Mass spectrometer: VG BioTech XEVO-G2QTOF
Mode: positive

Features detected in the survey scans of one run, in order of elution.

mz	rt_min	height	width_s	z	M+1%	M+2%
117.934	0.09	4.2e2	3	-	-	-
184.984	0.11	4.3e2	2	-	-	-
142.961	0.14	3.8e2	1	-	-	-
143.959	0.15	4.8e2	2	-	-	-
159.963	0.15	3.9e2	1	-	-	-
159.970	0.23	4.3e2	1	-	-	-
135.946	0.23	9.0e2	10	-	-	-
159.967	0.23	6.7e2	1	-	-	-
159.967	0.27	5.1e2	7	-	-	-
117.935	0.27	4.2e2	2	-	-	-
186.956	0.28	1.1e3	11	-	-	-
159.971	0.32	3.8e2	3	-	-	-
143.961	0.37	3.9e2	1	-	-	-
158.002	0.39	4.9e2	2	-	-	-
118.942	0.42	5.1e2	2	-	-	-
143.958	0.44	4.6e2	3	-	-	-
159.967	0.47	5.4e2	5	-	-	-
159.967	0.49	5.4e2	5	-	-	-
118.943	0.50	4.3e2	4	-	-	-
117.934	0.51	4.0e2	1	-	-	-
117.935	0.56	3.8e2	6	-	-	-
143.960	0.59	5.4e2	1	-	-	-
158.003	0.60	4.6e2	3	-	-	-
113.963	0.61	6.7e2	12	-	-	-
118.943	0.63	5.8e2	5	-	-	-
163.941	0.63	5.7e2	4	-	-	-
184.984	0.64	3.9e2	1	-	-	-
186.956	0.65	9.9e2	10	-	-	-
159.965	0.66	4.8e2	1	-	-	-
145.929	0.67	3.9e2	2	-	-	-
182.988	0.68	4.6e2	1	-	-	-
68.984	0.71	4.1e2	1	-	-	-
88.991	0.71	3.9e2	1	-	-	-
73.531	0.71	4.3e2	1	-	-	-
641.880	0.72	6.2e2	1	-	-	-
314.957	0.72	4.6e2	1	-	-	-
243.003	0.72	3.8e2	2	-	-	-
385.932	0.72	5.2e2	1	-	-	-
524.897	0.72	4.3e2	1	-	-	-
639.910	0.73	4.3e2	1	-	-	-
386.929	0.73	4.2e2	1	-	-	-
639.879	0.73	8.8e2	1	-	-	-
314.954	0.73	6.3e2	3	-	-	-
220.983	0.73	6.3e2	3	-	-	-
82.537	0.73	5.9e2	3	-	-	-
411.917	0.73	4.4e2	2	-	-	-
298.941	0.73	4.3e2	1	-	-	-
94.045	0.73	1.1e3	4	-	-	-
641.888	0.73	1.0e3	1	-	-	-
452.903	0.73	4.7e2	2	1	46	-
204.971	0.73	5.1e2	2	-	-	-
243.999	0.73	4.3e2	1	-	-	-
158.012	0.73	4.0e2	3	-	-	-
412.922	0.73	9.7e2	1	1	44	19
68.981	0.73	7.5e2	2	-	-	-
73.532	0.73	7.2e2	2	-	-	-
88.990	0.73	6.4e2	3	-	-	-
612.890	0.73	4.6e2	2	1	55	53
413.874	0.74	6.3e2	4	-	-	-
219.986	0.74	5.6e2	2	-	-	-
524.906	0.74	5.3e2	4	-	-	-
287.959	0.74	4.4e2	3	-	-	-
415.870	0.74	4.4e2	1	-	-	-
158.966	0.74	4.3e2	1	-	-	-
298.946	0.74	3.9e2	1	-	-	-
411.926	0.74	7.3e2	3	-	-	-
525.909	0.74	5.2e2	1	-	-	-
496.911	0.74	3.8e2	1	-	-	-
134.000	0.74	9.3e2	3	-	-	-
116.986	0.74	8.3e2	3	-	-	-
82.014	0.74	6.5e2	1	-	-	-
149.953	0.74	4.8e2	2	-	-	-
641.879	0.74	8.6e2	1	-	-	-
271.946	0.74	4.3e2	2	-	-	-
450.906	0.74	5.0e2	1	-	-	-
298.942	0.74	4.1e2	1	-	-	-
269.950	0.75	1.2e3	3	-	-	-
410.924	0.75	1.1e3	3	-	-	-
134.996	0.75	8.2e2	4	-	-	-
414.885	0.75	3.9e2	1	-	-	-
611.895	0.75	3.9e2	1	-	-	-
240.953	0.75	3.8e2	2	-	-	-
354.935	0.75	4.3e2	1	-	-	-
203.973	0.75	9.9e2	3	-	-	-
286.959	0.75	9.3e2	3	-	-	-
265.016	0.75	7.1e2	2	1	26	-
107.001	0.75	5.2e2	3	-	-	-
412.919	0.75	9.0e2	2	-	-	-
115.989	0.75	7.4e2	4	-	-	-
255.939	0.75	4.7e2	1	1	21	-
413.917	0.75	3.8e2	1	-	-	-
141.959	0.75	7.0e2	2	-	-	-
87.994	0.75	5.6e2	3	-	-	-
140.962	0.75	5.1e2	4	-	-	-
231.923	0.76	6.2e2	2	-	-	-
232.926	0.76	3.9e2	1	-	-	-
133.997	0.76	7.1e2	1	-	-	-
106.004	0.76	4.6e2	2	-	-	-
383.920	0.76	4.2e2	1	-	-	-
68.982	0.76	6.0e2	1	-	-	-
73.532	0.76	5.6e2	1	-	-	-
66.018	0.76	4.1e2	2	-	-	-
204.971	0.76	3.8e2	1	-	-	-
226.993	0.77	4.7e2	2	-	-	-
82.016	0.77	4.1e2	1	-	-	-
198.942	0.77	4.0e2	1	-	-	-
434.853	0.78	5.1e2	1	1	33	-
153.030	0.78	8.0e2	0	-	-	-
352.884	0.78	5.5e2	1	-	-	-
238.904	0.78	9.0e2	1	-	-	-
406.827	0.79	8.0e2	1	-	-	-
324.864	0.79	6.7e2	1	-	-	-
602.778	0.79	5.2e2	1	-	-	-
336.839	0.79	5.3e2	1	-	-	-
604.775	0.79	4.2e2	1	-	-	-
656.718	0.79	1.0e3	1	1	27	57
323.865	0.79	4.9e2	1	-	-	-
572.752	0.79	9.0e2	2	1	26	86
740.674	0.79	6.9e2	1	1	28	-
336.847	0.79	4.1e2	1	-	-	-
910.605	0.80	4.2e2	1	-	-	-
1078.515	0.80	4.1e2	1	-	-	-
742.668	0.80	5.0e2	1	-	-	-
442.796	0.80	4.6e2	3	-	-	-
1063.507	0.80	4.0e2	1	-	-	-
710.672	0.80	1.2e3	1	-	-	-
488.794	0.80	9.9e2	1	-	-	-
922.556	0.80	8.0e2	2	-	-	-
1302.387	0.81	7.2e2	1	-	-	-
1007.507	0.81	6.5e2	2	-	-	-
1088.474	0.81	4.4e2	2	-	-	-
1049.504	0.81	7.8e2	1	1	50	-
1299.388	0.81	6.4e2	1	-	-	-
210.880	0.81	5.8e2	1	-	-	-
1301.363	0.81	4.5e2	1	-	-	-
1215.398	0.81	4.5e2	1	-	-	-
1217.421	0.81	9.3e2	2	-	-	-
1131.477	0.81	7.6e2	1	-	-	-
1258.391	0.81	6.4e2	1	-	-	-
1341.367	0.81	5.9e2	2	-	-	-
274.872	0.81	5.9e2	3	-	-	-
526.756	0.81	5.6e2	2	-	-	-
1175.426	0.81	4.7e2	1	-	-	-
1172.452	0.81	4.0e2	2	-	-	-
1089.487	0.81	1.1e3	1	1	94	-
1174.441	0.81	1.0e3	2	-	-	-
1258.407	0.81	7.0e2	1	-	-	-
1004.520	0.81	6.5e2	2	-	-	-
1260.406	0.81	5.6e2	1	-	-	-
798.605	0.81	5.0e2	1	-	-	-
1088.493	0.81	4.4e2	2	-	-	-
1468.305	0.81	8.7e2	1	1	51	69
921.557	0.81	8.2e2	3	-	-	-
1426.337	0.81	5.3e2	1	-	-	-
442.802	0.81	4.9e2	1	-	-	-
461.773	0.81	4.1e2	2	-	-	-
1005.522	0.82	1.1e3	1	-	-	-
1300.392	0.82	1.0e3	2	1	68	-
1089.473	0.82	8.9e2	1	-	-	-
920.559	0.82	5.7e2	1	-	-	-
1342.383	0.82	4.7e2	1	-	-	-
1427.321	0.82	4.5e2	1	-	-	-
714.645	0.82	3.8e2	2	-	-	-
1131.455	0.82	9.5e2	2	-	-	-
1214.425	0.82	8.4e2	1	1	104	-
1134.441	0.82	8.3e2	2	-	-	-
1342.360	0.82	7.6e2	1	-	-	-
1383.342	0.82	5.7e2	1	-	-	-
1049.004	0.82	5.2e2	1	-	-	-
1131.959	0.82	4.0e2	2	1	101	65
1340.359	0.82	3.9e2	1	-	-	-
210.884	0.82	1.2e3	2	-	-	-
1384.344	0.82	1.1e3	2	1	68	-
1173.449	0.82	9.7e2	1	-	-	-
922.568	0.82	7.8e2	1	-	-	-
1304.360	0.82	7.0e2	0	-	-	-
1298.376	0.82	5.8e2	2	-	-	-
714.654	0.82	5.3e2	2	-	-	-
882.555	0.82	5.2e2	1	-	-	-
1471.289	0.82	4.0e2	1	-	-	-
1006.520	0.82	9.9e2	2	1	65	-
1302.364	0.82	9.2e2	1	-	-	-
1259.404	0.82	7.6e2	1	-	-	-
1344.359	0.82	6.7e2	1	1	61	-
1049.482	0.82	6.6e2	1	-	-	-
1052.477	0.82	6.5e2	1	-	-	-
879.572	0.82	6.3e2	1	-	-	-
924.556	0.82	5.6e2	2	-	-	-
967.514	0.82	5.6e2	1	1	98	-
923.553	0.82	5.5e2	2	-	-	-
636.648	0.82	4.8e2	1	-	-	-
1175.413	0.82	4.0e2	1	-	-	-
1174.956	0.82	3.9e2	1	2	153	-
1006.539	0.82	8.2e2	1	-	-	-
1092.474	0.82	7.5e2	1	-	-	-
1257.402	0.82	6.6e2	2	-	-	-
298.805	0.82	4.7e2	1	-	-	-
1382.350	0.82	4.4e2	2	-	-	-
1051.462	0.82	4.4e2	2	-	-	-
1135.468	0.82	4.2e2	1	-	-	-
